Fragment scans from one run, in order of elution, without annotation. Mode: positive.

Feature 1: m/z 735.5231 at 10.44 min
(735.520 100)

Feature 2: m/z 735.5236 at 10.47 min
(735.521 100)

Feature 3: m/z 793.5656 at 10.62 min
(793.562 100)

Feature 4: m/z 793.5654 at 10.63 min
(793.561 100); (793.744 3)

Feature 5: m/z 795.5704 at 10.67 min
(793.561 100); (795.567 83)

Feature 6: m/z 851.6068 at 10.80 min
(851.603 100); (851.741 4); (851.807 4)

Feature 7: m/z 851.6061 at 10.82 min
(851.602 100); (851.740 4); (851.806 4)

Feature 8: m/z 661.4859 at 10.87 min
(661.483 100)

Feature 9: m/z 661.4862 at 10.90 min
(661.483 100)

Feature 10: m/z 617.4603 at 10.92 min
(617.457 100)

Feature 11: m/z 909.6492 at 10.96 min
(909.644 100); (909.796 3); (909.868 3)

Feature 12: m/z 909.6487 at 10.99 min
(909.645 100); (909.797 5); (909.870 4)

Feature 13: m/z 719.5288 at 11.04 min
(719.526 100); (719.637 3); (719.683 3)

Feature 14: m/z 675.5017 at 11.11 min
(675.499 100)

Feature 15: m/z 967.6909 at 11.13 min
(967.686 100); (967.857 4); (967.932 4)

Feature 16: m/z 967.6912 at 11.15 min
(967.686 100); (967.932 3)

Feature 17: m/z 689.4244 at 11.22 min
(137.935 13); (226.845 13); (307.261 58);
(309.277 100); (315.925 14); (448.040 19);
(477.521 14); (589.369 32); (660.774 14);
(676.321 13)

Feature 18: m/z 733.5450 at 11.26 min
(733.541 100)

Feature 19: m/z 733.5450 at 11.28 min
(733.541 100); (733.703 3)

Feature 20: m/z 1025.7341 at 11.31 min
(1025.728 100); (1025.996 3)

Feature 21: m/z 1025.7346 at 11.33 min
(1025.728 100); (1025.907 5); (1025.996 4)

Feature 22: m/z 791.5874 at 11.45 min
(101.032 28); (149.991 30); (299.159 30);
(408.098 29); (471.965 28); (519.335 28);
(586.457 29); (616.287 29); (770.601 28);
(791.584 100)

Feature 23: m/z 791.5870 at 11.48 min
(132.867 1); (182.839 1); (208.892 1);
(254.125 1); (257.181 1); (290.748 1);
(356.997 1); (671.629 1); (780.163 1);
(791.582 100)

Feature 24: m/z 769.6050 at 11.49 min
(82.911 7); (179.798 6); (195.002 100);
(232.996 7); (372.719 7); (380.444 6);
(443.678 7); (491.258 15); (701.441 7);
(721.860 7)

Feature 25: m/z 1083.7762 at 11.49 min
(73.959 1); (125.874 1); (177.163 1);
(279.308 1); (327.023 1); (351.823 1);
(450.511 1); (741.356 1); (796.598 1);
(1083.770 100)

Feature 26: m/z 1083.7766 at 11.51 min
(57.026 1); (158.934 1); (417.238 1);
(428.851 1); (717.422 1); (831.319 1);
(917.048 1); (964.924 1); (1083.770 100)

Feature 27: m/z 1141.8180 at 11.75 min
(144.065 1); (269.930 1); (348.034 1);
(499.077 1); (520.496 1); (556.841 2);
(797.534 1); (1012.770 1); (1054.005 2);
(1141.810 100)

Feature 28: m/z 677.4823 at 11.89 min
(677.478 100); (677.579 3); (677.622 3)

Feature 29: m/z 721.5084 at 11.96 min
(721.504 100); (721.613 3); (721.663 3)

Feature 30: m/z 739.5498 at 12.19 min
(335.253 3); (336.259 1); (427.280 3);
(428.283 1); (484.322 1); (485.328 1);
(739.545 100)

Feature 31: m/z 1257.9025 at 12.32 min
(80.920 5); (227.028 5); (299.289 7);
(354.921 5); (440.068 6); (503.364 6);
(592.695 5); (676.396 5); (849.222 7);
(1257.898 100)

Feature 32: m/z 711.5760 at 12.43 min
(120.965 1); (164.008 1); (311.294 1);
(549.480 1); (571.459 1); (711.572 100)

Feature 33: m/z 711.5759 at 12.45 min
(711.572 100); (711.679 3)

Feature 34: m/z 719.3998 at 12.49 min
(599.445 3); (600.453 1); (625.951 1);
(697.557 1); (719.396 100)

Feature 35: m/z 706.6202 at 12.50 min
(69.048 8); (160.176 7); (194.785 7);
(241.105 7); (283.262 100); (284.265 46);
(309.278 31); (500.678 7); (557.041 7);
(696.713 7)

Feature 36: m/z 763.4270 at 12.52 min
(130.842 1); (173.925 1); (385.177 13);
(386.181 12); (387.177 2); (399.193 10);
(400.196 11); (401.193 2); (643.470 2);
(763.422 100)

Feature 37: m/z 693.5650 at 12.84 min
(309.277 6); (310.281 2); (311.293 7);
(312.297 2); (442.098 1); (693.561 100)

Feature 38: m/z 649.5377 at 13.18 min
(283.262 1); (295.262 1); (297.278 3);
(298.282 1); (309.278 2); (310.281 1);
(311.293 2); (649.535 100)

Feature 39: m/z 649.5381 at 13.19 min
(283.261 1); (297.277 2); (309.278 1);
(311.293 2); (649.535 100)

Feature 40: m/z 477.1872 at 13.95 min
(395.131 5); (411.127 14); (413.141 7);
(431.153 42); (436.157 4); (449.164 100);
(454.169 27); (472.179 22); (477.182 5)

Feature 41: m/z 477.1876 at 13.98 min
(395.129 5); (411.129 14); (413.143 6);
(431.153 34); (436.157 5); (449.164 100);
(454.169 27); (472.180 20); (477.187 6)

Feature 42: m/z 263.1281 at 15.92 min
(179.033 52); (189.090 37); (203.069 28);
(203.106 95); (203.142 40); (217.122 80);
(217.157 30); (231.101 29); (245.116 100);
(245.152 65)

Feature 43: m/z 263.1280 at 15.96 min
(175.112 27); (179.034 41); (189.091 29);
(203.070 31); (203.106 94); (203.142 32);
(217.121 73); (245.116 100); (245.152 56);
(245.225 33)

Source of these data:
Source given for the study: environmental samples
Instrument: LTQ Orbitrap Elite
Sample: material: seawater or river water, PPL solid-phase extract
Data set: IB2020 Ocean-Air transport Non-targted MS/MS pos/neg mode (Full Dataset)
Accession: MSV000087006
